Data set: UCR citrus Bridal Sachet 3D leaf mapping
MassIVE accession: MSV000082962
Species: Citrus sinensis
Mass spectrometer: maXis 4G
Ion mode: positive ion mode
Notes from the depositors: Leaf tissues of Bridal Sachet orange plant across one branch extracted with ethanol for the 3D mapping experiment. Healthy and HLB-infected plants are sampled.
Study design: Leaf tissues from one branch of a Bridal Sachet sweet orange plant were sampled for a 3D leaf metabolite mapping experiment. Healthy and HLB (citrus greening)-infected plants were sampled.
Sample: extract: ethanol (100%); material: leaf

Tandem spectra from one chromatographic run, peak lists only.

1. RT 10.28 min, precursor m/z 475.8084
<peaks>
  177.1137:100
  89.0561:85
  411.2331:79
  467.2979:68
  409.2462:43
  233.1857:38
  409.7519:36
  133.0817:35
  166.0890:32
  243.1508:32
  277.2148:29
  144.0775:28
  232.1249:28
  464.8003:28
</peaks>

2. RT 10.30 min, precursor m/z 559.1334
<peaks>
  559.1320:100
  373.1025:25
  357.0717:10
  301.0619:9
  225.0621:9
  225.0474:9
  223.0619:8
  372.1003:7
  374.0991:7
  371.1031:7
  356.0716:5
  299.0660:5
  300.0638:5
  287.0084:4
</peaks>

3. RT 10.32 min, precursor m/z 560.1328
<peaks>
  560.1333:100
  374.1011:14
  373.1013:10
  223.0650:9
  359.0701:8
  301.0548:7
  358.0683:7
  357.0681:7
  226.0503:7
  372.1120:7
  277.2200:6
  227.0371:6
  225.0534:6
  375.0947:5
</peaks>

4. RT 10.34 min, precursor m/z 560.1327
<peaks>
  560.1311:100
  133.0840:13
  225.0544:8
  89.0547:8
  301.0596:8
  447.2661:7
  373.1025:6
  227.0460:6
  177.1073:6
  372.0994:6
  375.0961:6
  224.0600:5
  356.0715:5
  374.1000:5
</peaks>

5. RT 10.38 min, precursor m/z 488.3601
<peaks>
  471.3327:100
  488.3625:52
  359.2065:29
  233.1916:21
  472.3390:18
  133.0832:14
  121.0621:12
  165.0898:12
  89.0549:8
  321.2435:7
  278.2184:7
  360.2151:7
  271.1558:6
  277.2185:6
</peaks>

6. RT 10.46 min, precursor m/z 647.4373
<peaks>
  647.4412:100
  233.1923:61
  133.0843:43
  177.1102:29
  277.2151:23
  265.1650:16
  165.0560:13
  535.3062:13
  178.1128:13
  233.1669:12
  450.2530:12
  644.3817:12
  121.0484:10
  123.0737:10
</peaks>

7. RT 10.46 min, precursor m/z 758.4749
<peaks>
  758.4730:100
  754.5311:8
  507.2734:5
  155.0698:4
  463.2486:4
  755.5139:3
  419.2230:3
  178.1193:3
  260.1474:3
  87.0583:3
  171.0658:3
  199.0943:3
  287.1472:3
  375.1989:3
</peaks>

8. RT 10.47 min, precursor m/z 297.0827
<peaks>
  283.0324:100
  281.0522:66
  266.9989:60
  225.0404:34
  265.0221:27
  297.0844:22
  285.0244:22
  268.0021:17
  282.0464:14
  191.0069:13
  223.0208:12
  269.0024:12
  207.0313:9
  283.1804:9
</peaks>

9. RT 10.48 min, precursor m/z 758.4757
<peaks>
  758.4738:100
  754.5173:6
  755.5211:6
  419.2238:5
  243.1161:5
  507.2746:5
  755.9729:4
  155.0663:4
  202.0956:4
  233.1907:4
  523.2710:4
  234.1987:3
  625.3635:3
  133.0839:3
</peaks>

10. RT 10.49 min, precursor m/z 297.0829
<peaks>
  283.0312:100
  267.0014:46
  281.0443:37
  225.0391:32
  226.0454:13
  297.0829:11
  284.0280:11
  266.0181:9
  282.0483:9
  223.0332:9
  265.0251:8
  227.0225:7
  285.0184:7
  229.0126:6
</peaks>

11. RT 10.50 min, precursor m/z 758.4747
<peaks>
  758.4742:100
  754.5325:8
  331.1698:6
  141.0543:4
  188.0685:4
  685.3602:4
  199.0948:4
  755.5251:4
  127.0354:3
  755.4236:3
  420.2260:3
  134.0941:2
  732.1033:2
  172.0672:2
</peaks>

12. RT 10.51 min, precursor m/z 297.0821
<peaks>
  267.0010:100
  283.0290:84
  225.0454:46
  257.2435:44
  127.0471:42
  265.0157:40
  281.0548:38
  282.0513:31
  277.0905:30
  282.0221:29
  284.0202:29
  279.0003:28
  184.8797:25
  285.0200:25
</peaks>

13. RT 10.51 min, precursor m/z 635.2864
<peaks>
  635.2893:100
  575.2664:41
  576.2611:17
  474.2051:10
  547.2531:10
  460.1942:8
  519.2106:8
  501.2294:7
  476.2048:7
  447.2126:7
  608.2982:6
  491.2179:6
  604.2758:6
  431.1926:5
</peaks>

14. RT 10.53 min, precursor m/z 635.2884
<peaks>
  635.2908:100
  575.2714:22
  608.3031:19
  447.2110:19
  576.2724:19
  632.8674:15
  475.2211:14
  89.0535:11
  565.6832:11
  461.2202:10
  606.2556:10
  625.3907:10
  422.8210:10
  567.2970:10
</peaks>

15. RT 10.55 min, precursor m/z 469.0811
<peaks>
  469.0805:100
  359.2052:52
  277.2156:44
  133.0814:38
  177.1118:38
  227.0347:38
  225.0649:30
  121.0620:23
  89.0541:22
  233.1870:17
  450.2676:17
  102.0614:16
  215.1872:16
  223.0558:16
</peaks>

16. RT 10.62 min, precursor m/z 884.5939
<peaks>
  884.5952:100
  277.2143:34
  867.5549:21
  133.0863:16
  313.2756:15
  868.5737:12
  233.1901:11
  253.1383:10
  177.1083:9
  349.2486:8
  627.4577:8
  85.0261:7
  867.6274:7
  303.2327:7
</peaks>

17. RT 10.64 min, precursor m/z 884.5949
<peaks>
  884.5911:100
  133.0820:18
  868.5737:17
  89.0548:16
  233.1842:16
  277.2160:13
  165.0934:11
  867.5455:10
  199.1288:6
  371.2128:6
  757.4618:5
  318.9679:5
  137.0590:5
  147.0838:5
</peaks>

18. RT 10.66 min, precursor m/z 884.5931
<peaks>
  884.5960:100
  233.1897:24
  89.0537:8
  441.2690:7
  867.5676:7
  177.1095:6
  297.1783:6
  756.4515:6
  825.5626:6
  133.0767:5
  778.5825:5
  163.1103:5
  169.0318:5
  813.1339:5
</peaks>

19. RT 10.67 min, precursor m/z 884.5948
<peaks>
  884.6001:100
  133.0847:25
  277.2155:22
  89.0537:22
  233.1913:17
  134.0854:9
  243.1118:7
  562.7540:6
  474.1663:6
  281.1827:6
  868.5811:6
  149.1009:6
  177.1321:6
  263.1505:5
</peaks>

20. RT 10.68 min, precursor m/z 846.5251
<peaks>
  846.5234:100
  842.5733:32
  233.1933:15
  713.4296:8
  774.4293:7
  134.0861:7
  93.0691:6
  264.8990:6
  842.3499:6
  315.1776:5
  439.2382:5
  367.2424:5
  275.2039:5
  842.5062:5
</peaks>

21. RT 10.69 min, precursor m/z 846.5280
<peaks>
  846.5239:100
  842.5637:11
  843.5848:9
  287.1476:6
  271.1510:6
  807.9916:6
  507.2778:4
  454.8831:4
  306.1269:4
  233.1807:4
  109.1012:4
  295.0572:4
  391.1815:4
  247.1103:3
</peaks>

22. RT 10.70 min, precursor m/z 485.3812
<peaks>
  471.3329:100
  485.3855:83
  359.2038:31
  233.1888:28
  133.0821:23
  165.0893:17
  472.3356:16
  277.2122:16
  177.1102:11
  121.0632:9
  147.0773:8
  135.0977:8
  89.0561:7
  253.1497:6
</peaks>

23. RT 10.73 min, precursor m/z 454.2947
<peaks>
  451.2996:100
  452.3024:43
  389.2231:30
  133.0825:24
  445.7859:23
  209.1363:17
  352.1917:16
  113.1269:15
  89.0518:14
  221.1440:14
  399.7722:14
  210.1130:13
  211.1338:13
  300.0675:13
</peaks>

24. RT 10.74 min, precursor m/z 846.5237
<peaks>
  846.5233:100
  842.5873:13
  843.5923:8
  287.1395:5
  713.4460:5
  347.1736:5
  133.0813:5
  522.4205:5
  826.5419:4
  611.3336:4
  89.0552:4
  523.2599:4
  757.4710:4
  757.2311:3
</peaks>

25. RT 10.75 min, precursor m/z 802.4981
<peaks>
  802.4990:100
  798.5476:13
  133.0878:7
  799.5250:7
  221.1414:5
  199.0964:5
  155.0665:4
  127.0379:4
  800.5848:4
  729.3986:4
  277.2175:4
  171.0652:4
  291.8282:3
  347.1847:3
</peaks>

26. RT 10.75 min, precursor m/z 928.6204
<peaks>
  928.6162:100
  277.2153:12
  140.0693:11
  925.0501:11
  217.1696:10
  911.5939:10
  223.9981:9
  644.4434:9
  667.3978:9
  277.2455:9
  924.5900:7
  233.1889:7
  647.4112:7
  925.4843:7
</peaks>

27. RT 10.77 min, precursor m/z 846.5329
<peaks>
  846.5320:100
  842.5592:21
  89.0571:7
  508.2766:7
  183.1078:6
  229.1004:6
  843.5853:6
  489.7071:6
  800.6063:5
  314.1249:5
  279.1751:5
  165.0826:5
  278.2183:5
  435.2150:4
</peaks>

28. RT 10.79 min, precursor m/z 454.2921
<peaks>
  299.0592:100
  233.1882:85
  283.2484:81
  451.2889:81
  89.0621:77
  281.0397:68
  297.1696:62
  407.2017:62
  121.0638:60
  348.2450:57
  175.0932:55
  277.2231:55
  103.0321:49
  123.0760:49
</peaks>

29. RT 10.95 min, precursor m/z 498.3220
<peaks>
  495.3252:100
  495.2532:20
  496.3250:17
  177.1092:15
  486.8185:14
  232.1301:13
  133.0851:12
  489.3107:12
  121.0588:11
  303.2326:11
  277.2313:10
  210.1108:10
  411.7814:10
  489.8062:10
</peaks>

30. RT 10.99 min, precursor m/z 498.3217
<peaks>
  495.3192:100
  496.3335:36
  233.1918:26
  209.1112:23
  487.3117:20
  498.3220:17
  89.0556:17
  494.3206:16
  433.2641:14
  219.1219:13
  489.7956:13
  493.3148:13
  346.2512:12
  405.3356:11
</peaks>

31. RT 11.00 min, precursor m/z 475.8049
<peaks>
  233.2005:100
  89.0549:89
  121.0609:76
  166.0890:67
  464.8077:66
  459.2783:61
  465.3192:48
  133.0846:47
  177.1120:38
  326.2096:37
  361.2144:32
  243.1462:31
  165.0905:30
  151.0685:29
</peaks>

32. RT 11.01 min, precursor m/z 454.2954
<peaks>
  451.2975:100
  165.0888:50
  445.7780:36
  445.2736:34
  363.1746:26
  154.8851:23
  195.1235:23
  233.1927:22
  448.9214:21
  387.2349:20
  303.0183:19
  188.1045:17
  199.1322:17
  350.3012:17
</peaks>

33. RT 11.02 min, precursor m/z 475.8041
<peaks>
  89.0555:100
  210.1208:64
  475.7997:61
  133.0786:54
  467.2962:51
  254.1454:49
  464.8112:46
  473.8296:39
  465.3240:36
  166.0885:35
  409.7570:34
  233.1920:34
  467.7909:32
  360.2140:31
</peaks>

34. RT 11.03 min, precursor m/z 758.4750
<peaks>
  758.4716:100
  754.5192:7
  685.3779:6
  755.5194:6
  419.2304:5
  480.2463:4
  435.2213:3
  273.1248:3
  479.2601:3
  185.0797:3
  171.0580:3
  522.8544:3
  524.2839:3
  271.1533:3
</peaks>

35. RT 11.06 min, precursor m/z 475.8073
<peaks>
  464.8179:100
  177.1106:80
  117.0873:72
  221.1423:71
  465.3210:66
  277.2175:58
  121.0613:57
  459.2916:57
  133.0844:53
  467.8074:50
  199.1226:45
  89.0541:42
  411.2423:37
  89.0664:36
</peaks>

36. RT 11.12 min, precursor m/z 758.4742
<peaks>
  758.4731:100
  754.5149:11
  755.5134:8
  331.1718:5
  375.1990:5
  419.2189:4
  277.2172:4
  435.2225:3
  624.4099:3
  165.0891:3
  756.5264:3
  523.2830:3
  479.2557:3
  686.3626:3
</peaks>

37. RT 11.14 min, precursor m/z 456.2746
<peaks>
  456.2699:100
  89.0543:22
  445.2811:20
  225.0386:20
  357.8314:14
  389.2365:13
  375.1940:13
  226.0414:12
  102.0636:12
  233.1760:11
  327.2140:11
  407.2119:11
  87.0396:10
  259.2039:10
</peaks>

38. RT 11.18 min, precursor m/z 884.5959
<peaks>
  884.5946:100
  277.2177:30
  233.1904:20
  89.0541:20
  713.4454:12
  868.5630:10
  133.0828:7
  87.0398:7
  165.0904:6
  177.1143:6
  271.1440:5
  128.0654:5
  234.1862:4
  247.2150:4
</peaks>

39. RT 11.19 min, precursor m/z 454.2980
<peaks>
  451.3000:100
  452.2957:76
  389.2231:75
  199.1265:64
  121.0602:50
  177.1112:47
  445.7793:46
  165.0903:45
  355.0461:40
  387.7299:39
  445.2838:34
  451.7666:34
  452.2363:31
  210.1176:30
</peaks>

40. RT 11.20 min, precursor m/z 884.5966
<peaks>
  884.5942:100
  133.0836:12
  233.1884:12
  277.2197:11
  89.0544:10
  117.0894:5
  867.5490:5
  177.1182:4
  147.0769:4
  713.4243:4
  118.0321:4
  107.0803:4
  148.0867:3
  199.1272:3
</peaks>

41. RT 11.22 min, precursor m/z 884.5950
<peaks>
  884.5912:100
  277.2203:24
  133.0849:19
  233.1842:18
  89.0539:10
  713.4452:9
  867.5840:8
  147.0758:7
  219.1188:7
  155.0738:6
  177.1119:6
  714.4583:6
  134.0160:5
  209.1210:5
</peaks>

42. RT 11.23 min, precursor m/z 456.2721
<peaks>
  456.2737:100
  390.2484:15
  193.1211:13
  283.1833:13
  141.0512:12
  305.1555:12
  133.0816:12
  199.1321:11
  326.7121:11
  389.2128:10
  188.0605:10
  419.2269:10
  165.0973:9
  445.2762:8
</peaks>

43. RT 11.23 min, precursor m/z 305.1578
<peaks>
  305.1577:100
  91.0497:12
  206.0980:11
  90.9626:10
  248.8790:9
  207.8908:5
</peaks>

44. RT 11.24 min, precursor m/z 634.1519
<peaks>
  634.1514:100
  373.0989:21
  358.0680:13
  301.0643:13
  374.1019:13
  299.0638:12
  371.1000:10
  357.0698:9
  227.0403:9
  226.0506:9
  224.0656:8
  372.0980:7
  223.0663:7
  447.1164:7
</peaks>

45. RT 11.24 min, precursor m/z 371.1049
<peaks>
  355.0690:100
  285.0087:32
  371.1003:30
  299.0685:19
  357.0550:18
  356.0680:15
  268.9846:15
  283.0295:13
  303.0223:11
  278.9715:9
  91.0636:9
  149.0373:9
  282.0514:9
  286.0128:8
</peaks>

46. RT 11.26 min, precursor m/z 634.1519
<peaks>
  634.1511:100
  373.0973:18
  225.0412:13
  357.0710:13
  223.0628:12
  374.1109:12
  225.0578:9
  301.0567:9
  358.0692:9
  375.0973:9
  300.0558:7
  372.1044:7
  226.0434:7
  224.0655:7
</peaks>

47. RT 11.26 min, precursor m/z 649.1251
<peaks>
  649.1243:100
  89.0536:56
  647.4333:56
  277.2161:52
  165.0875:33
  133.0801:27
  233.1935:18
  535.2993:18
  491.2770:17
  224.8623:15
  321.2622:14
  149.0923:13
  177.1157:13
  234.1897:13
</peaks>

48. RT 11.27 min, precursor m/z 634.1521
<peaks>
  634.1484:100
  373.1025:15
  372.0982:9
  225.0447:9
  301.0601:7
  355.0683:6
  226.0394:6
  356.0690:6
  223.0643:6
  358.0590:5
  357.0724:5
  371.1074:5
  297.0885:5
  375.0895:5
</peaks>

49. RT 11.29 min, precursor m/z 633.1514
<peaks>
  633.1535:100
  225.0409:29
  302.0666:17
  299.0620:14
  287.0103:13
  373.1051:12
  358.0767:12
  285.0109:11
  87.0398:11
  355.0722:10
  371.1087:10
  374.0914:10
  305.0215:10
  372.1019:9
</peaks>

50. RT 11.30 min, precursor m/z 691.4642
<peaks>
  233.1837:100
  133.0836:91
  691.4689:75
  321.2453:70
  87.0399:65
  177.1123:62
  89.0570:54
  522.3055:42
  124.0790:36
  549.3619:36
  688.4607:35
  235.2066:34
  277.2231:34
  131.0558:32
</peaks>

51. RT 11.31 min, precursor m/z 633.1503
<peaks>
  633.1430:100
  373.1066:33
  227.0421:29
  225.0648:24
  371.1058:20
  223.0646:19
  356.0753:18
  234.1968:17
  631.4189:17
  431.0914:16
  289.1569:15
  252.8873:15
  165.1162:14
  621.3882:13
</peaks>

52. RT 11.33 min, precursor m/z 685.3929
<peaks>
  685.3984:100
  683.3859:10
  261.1018:9
  683.4153:8
  169.1191:7
  683.4688:7
  681.4174:7
  199.0988:7
  140.0669:6
  252.9618:6
  361.2310:6
  677.9766:6
  609.8601:5
  626.2418:5
</peaks>

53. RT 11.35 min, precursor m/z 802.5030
<peaks>
  802.5002:100
  798.5500:15
  287.1520:5
  729.4029:5
  799.5419:5
  800.5444:4
  800.7105:4
  233.1854:4
  479.2570:3
  781.5195:3
  133.0842:3
  799.2695:3
  331.1714:3
  463.2460:3
</peaks>

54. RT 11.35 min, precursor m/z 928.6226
<peaks>
  928.6234:100
  233.1917:16
  757.4878:11
  911.6024:8
  87.0427:8
  133.0767:7
  89.0564:7
  149.0853:7
  353.2422:6
  347.0035:6
  185.0397:5
  309.1887:5
  625.3718:5
  184.8891:5
</peaks>

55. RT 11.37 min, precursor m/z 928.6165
<peaks>
  928.6227:100
  233.1915:18
  625.3889:14
  757.4775:13
  87.0381:10
  277.2187:10
  441.2715:10
  164.9189:9
  672.3964:9
  758.4775:8
  177.1182:8
  441.0612:8
  276.9457:7
  912.6332:7
</peaks>

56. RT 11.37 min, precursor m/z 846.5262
<peaks>
  846.5257:100
  842.5675:16
  331.1731:12
  842.5211:7
  843.5793:7
  611.3201:6
  843.4282:5
  391.1941:5
  479.2753:5
  390.7262:5
  259.2007:5
  773.4488:4
  232.0919:4
  235.1975:4
</peaks>

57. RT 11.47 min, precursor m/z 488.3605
<peaks>
  471.3345:100
  488.3620:55
  359.2067:37
  472.3368:36
  133.0832:26
  89.0548:19
  277.2164:19
  121.0633:12
  233.1888:11
  177.1138:8
  473.3447:7
  165.0865:7
  147.0785:6
  253.1433:5
</peaks>

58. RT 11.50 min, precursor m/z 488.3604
<peaks>
  471.3349:100
  488.3622:78
  359.2097:46
  472.3388:36
  277.2156:15
  89.0554:15
  133.0860:11
  233.1901:10
  177.1113:9
  121.0616:8
  165.0903:8
  209.1180:7
  360.2124:6
  473.3380:5
</peaks>

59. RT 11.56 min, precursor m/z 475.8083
<peaks>
  361.1910:100
  225.0437:81
  249.0696:69
  473.3265:56
  417.2570:53
  475.8073:48
  223.0653:47
  89.0566:41
  299.0637:39
  362.1945:37
  371.1039:37
  277.2138:32
  305.1928:32
  355.0701:30
</peaks>

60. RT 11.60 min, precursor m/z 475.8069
<peaks>
  188.1024:100
  409.2496:84
  133.0848:80
  165.0932:79
  459.2775:79
  299.0593:75
  305.1283:74
  408.7556:73
  467.2926:70
  473.3206:68
  361.2152:67
  315.1844:59
  468.2993:59
  233.1929:58
</peaks>
